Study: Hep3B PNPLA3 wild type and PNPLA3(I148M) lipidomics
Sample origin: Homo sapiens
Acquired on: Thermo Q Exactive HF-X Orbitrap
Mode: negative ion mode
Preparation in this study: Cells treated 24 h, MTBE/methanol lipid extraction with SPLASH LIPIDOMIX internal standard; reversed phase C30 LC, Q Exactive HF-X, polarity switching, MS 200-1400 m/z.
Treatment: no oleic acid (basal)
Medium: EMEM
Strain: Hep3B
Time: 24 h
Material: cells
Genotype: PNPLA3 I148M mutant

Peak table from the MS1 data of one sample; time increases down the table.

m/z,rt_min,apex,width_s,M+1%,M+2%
492.3096,3.34,6.1e4,7,29,-
511.3040,3.40,7.2e4,6,26,-
327.2329,3.44,1.8e5,12,27,-
297.2435,3.49,5.0e4,13,23,-
253.2172,3.64,5.6e4,7,-,-
353.1426,3.65,3.9e4,13,-,-
228.9054,3.70,4.1e4,20,-,-
303.2329,3.75,8.3e4,11,24,-
443.2626,3.80,6.9e4,8,-,-
232.9309,3.83,3.9e4,5,-,-
694.4305,3.89,1.7e5,23,36,-
348.9539,3.89,6.6e4,21,-,-
720.4458,3.89,4.4e4,18,-,-
280.9829,3.90,4.3e4,9,-,-
555.1544,3.91,7.1e4,5,-,-
359.0707,3.91,3.7e4,22,-,-
564.4323,3.93,4.0e4,12,-,-
376.0675,3.93,3.6e4,8,-,-
299.9188,3.94,1.3e5,18,-,-
233.9302,3.94,6.5e4,9,-,-
1091.7256,3.94,6.0e4,9,71,-
207.0882,3.94,5.8e4,15,-,-
216.8791,3.94,5.0e4,5,-,-
250.9645,3.94,4.0e4,19,-,-
636.3494,3.96,3.0e5,12,-,-
704.3370,3.96,1.1e5,7,-,-
772.3245,3.96,7.0e4,11,-,-
568.1046,3.96,5.3e4,11,105,-
264.9343,3.96,5.2e4,18,-,-
840.3113,3.96,5.1e4,7,-,-
486.9967,3.96,5.0e4,8,-,-
368.9614,3.96,4.9e4,22,-,-
301.1000,3.96,4.9e4,40,-,-
698.3198,3.97,6.4e4,13,-,-
469.2780,3.99,2.8e5,14,25,-
212.9787,4.00,3.2e5,22,-,-
401.2907,4.00,1.5e5,8,31,-
1003.6738,4.00,1.1e5,5,59,-
610.2673,4.00,1.0e5,6,-,-
510.3463,4.00,9.4e4,11,-,-
637.3532,4.00,8.5e4,13,-,-
684.2715,4.00,7.1e4,7,-,-
477.2554,4.00,5.9e4,5,-,-
407.1685,4.00,5.1e4,11,-,-
572.3320,4.00,5.1e4,11,-,-
227.0922,4.00,4.2e4,13,-,-
302.8322,4.00,4.2e4,13,-,-
229.1441,4.00,3.8e4,21,-,-
548.2971,4.02,3.5e5,7,26,-
232.9863,4.02,3.1e5,22,-,-
283.2641,4.02,1.3e5,9,-,-
616.2842,4.02,1.2e5,5,-,-
961.6258,4.02,6.0e4,4,-,-
430.0687,4.02,4.7e4,12,-,-
481.2916,4.02,4.1e4,7,-,-
239.0920,4.02,3.8e4,14,-,-
594.3776,4.03,3.2e5,13,33,-
271.0159,4.03,2.2e5,35,-,-
384.9352,4.03,1.9e5,15,-,-
214.4206,4.03,9.2e4,14,-,-
262.0747,4.03,6.2e4,11,-,-
373.0501,4.03,3.9e4,5,-,-
752.2586,4.03,3.8e4,6,-,-
506.3250,4.11,3.5e5,7,28,-
828.4059,4.27,3.9e4,16,-,-
299.2591,4.45,3.9e4,15,-,-
552.3672,4.72,5.2e4,21,44,-
464.3144,4.75,2.7e5,10,27,-
220.8771,4.80,6.1e4,11,-,-
219.8783,4.80,5.8e4,27,-,-
216.8792,4.80,5.1e4,19,-,-
224.8800,4.80,3.9e4,8,-,-
466.3305,4.91,6.6e4,10,29,-
554.3829,4.91,6.5e4,19,28,-
582.3777,4.92,1.3e5,14,36,10
299.2591,4.92,8.8e4,8,18,-
494.3254,4.99,8.0e4,8,29,-
222.8778,5.02,9.2e4,26,-,-
635.4167,5.11,9.1e4,8,31,-
271.0159,5.19,2.1e5,29,-,-
588.8976,5.20,3.7e4,22,-,-
355.1583,5.22,1.3e5,13,26,-
214.4166,5.22,5.4e4,9,-,-
440.8883,5.22,5.1e4,8,-,-
269.2122,5.22,4.0e4,45,-,-
446.9056,5.23,9.5e4,25,-,-
520.9097,5.23,9.0e4,22,-,-
452.9225,5.23,7.9e4,18,-,-
385.9384,5.23,5.4e4,18,-,-
301.2383,5.23,3.9e4,7,-,-
255.2327,5.25,3.0e5,7,16,-
249.9635,5.25,2.3e5,25,-,-
316.9476,5.25,1.4e5,23,-,-
264.9342,5.25,1.0e5,23,-,-
861.5926,5.25,9.5e4,22,-,-
481.3322,5.25,8.9e4,6,45,-
294.9509,5.25,7.6e4,17,-,-
473.2823,5.25,7.5e4,9,39,-
400.1557,5.25,6.9e4,13,-,-
214.4208,5.25,5.5e4,15,-,-
239.0922,5.25,5.0e4,9,-,-
371.1529,5.25,4.5e4,10,-,-
221.1542,5.25,4.2e4,18,-,-
293.1757,5.26,1.6e5,20,19,-
233.9303,5.26,1.4e5,4,-,-
299.9189,5.26,7.9e4,13,-,-
304.9139,5.26,6.5e4,23,-,-
285.9083,5.26,4.8e4,7,-,-
333.0952,5.26,4.5e4,18,-,-
288.9364,5.26,4.4e4,16,-,-
409.3111,5.26,3.8e4,20,-,-
242.9944,5.29,4.3e4,16,-,-
407.1686,5.31,4.5e4,21,-,-
249.9778,5.32,3.6e5,4,-,-
207.9307,5.32,1.1e5,7,-,-
222.8777,5.32,1.0e5,4,-,-
221.8784,5.32,4.1e4,12,-,-
382.1793,5.34,3.7e4,13,-,-
214.4157,5.37,4.7e4,10,-,-
227.9814,5.37,4.0e4,26,-,-
232.9863,5.38,2.6e5,26,-,-
735.5818,5.38,1.9e5,26,53,42
811.5821,5.38,1.6e5,24,-,-
426.1713,5.38,6.4e4,13,39,-
300.9750,5.38,6.0e4,21,-,-
744.5982,5.38,4.7e4,16,-,-
327.2538,5.40,7.3e4,11,-,-
207.0882,5.40,7.0e4,23,-,-
618.8509,5.40,4.0e4,24,-,-
250.9644,5.40,4.0e4,25,-,-
791.6133,5.40,4.0e4,18,44,-
576.8632,5.40,4.0e4,20,-,-
381.1737,5.41,1.3e5,13,-,-
357.2798,5.41,6.6e4,12,34,-
748.6196,5.41,3.8e4,18,-,-
859.5873,5.43,3.5e5,23,72,-
742.6320,5.43,1.8e5,23,48,14
378.9182,5.43,1.1e5,27,-,-
368.9613,5.43,9.3e4,25,-,-
839.6184,5.43,8.9e4,18,66,-
514.8931,5.43,8.5e4,19,-,-
812.5853,5.43,8.0e4,24,-,-
310.9309,5.43,8.0e4,27,-,-
715.6128,5.43,6.5e4,19,50,-
743.5945,5.43,6.5e4,18,-,-
582.8804,5.43,5.9e4,23,-,-
344.9789,5.43,5.6e4,24,-,-
760.5856,5.43,5.2e4,25,-,-
214.4205,5.43,5.1e4,6,-,-
829.5918,5.43,4.5e4,17,-,-
508.8758,5.43,4.4e4,23,-,-
262.0746,5.43,4.2e4,8,-,-
397.1685,5.43,3.7e4,13,-,-
362.9417,5.43,3.7e4,23,-,-
758.5877,5.44,4.2e4,26,-,-
348.9539,5.46,5.0e4,15,-,-
280.9829,5.46,3.9e4,26,-,-
303.9133,5.66,4.3e4,8,-,-
533.2916,5.90,4.0e4,8,35,-
233.9303,5.95,7.7e4,9,-,-
303.9131,5.95,4.8e4,4,-,-
534.3563,6.01,1.2e5,8,28,-
508.3406,6.04,3.2e5,7,25,5
596.3933,6.04,1.8e5,17,34,8
763.6037,6.15,2.5e5,30,-,-
760.5853,6.16,4.5e4,29,-,-
859.5876,6.18,1.8e5,16,62,21
811.5821,6.18,8.2e4,16,56,-
743.6355,6.18,6.2e4,21,-,-
715.6130,6.20,6.6e4,15,-,-
727.6479,6.20,3.6e4,17,-,-
793.6291,6.21,3.2e5,16,51,16
839.6191,6.21,5.0e4,14,66,28
742.6321,6.23,1.4e5,25,-,-
446.3764,6.23,1.2e5,11,27,-
467.2139,6.29,5.8e4,5,35,-
581.2072,6.29,5.0e4,6,35,-
407.2473,6.38,6.8e4,9,-,-
521.2402,6.40,4.4e4,8,-,-
760.5857,6.51,6.4e4,78,39,-
738.5830,6.51,4.5e4,25,-,-
210.9687,6.54,5.9e4,94,-,-
214.4194,6.55,3.7e4,6,-,-
327.2903,6.80,7.9e4,5,-,-
494.3621,6.84,1.2e5,12,29,8
582.4138,6.89,1.0e5,13,-,-
839.4873,6.96,2.1e5,5,52,17
214.4189,6.99,3.7e4,6,-,-
773.6415,7.02,4.7e4,35,55,-
368.9614,7.07,9.2e4,11,-,-
310.9310,7.07,7.8e4,24,-,-
582.8807,7.07,6.1e4,11,-,-
758.5881,7.07,4.1e4,16,62,-
399.1843,7.07,3.8e4,10,-,-
248.9449,7.07,3.7e4,8,-,-
735.5818,7.08,2.6e5,77,-,-
815.4875,7.08,2.2e5,6,54,13
742.6320,7.08,1.8e5,40,51,17
520.9098,7.08,1.4e5,12,16,-
841.6280,7.08,1.4e5,9,44,21
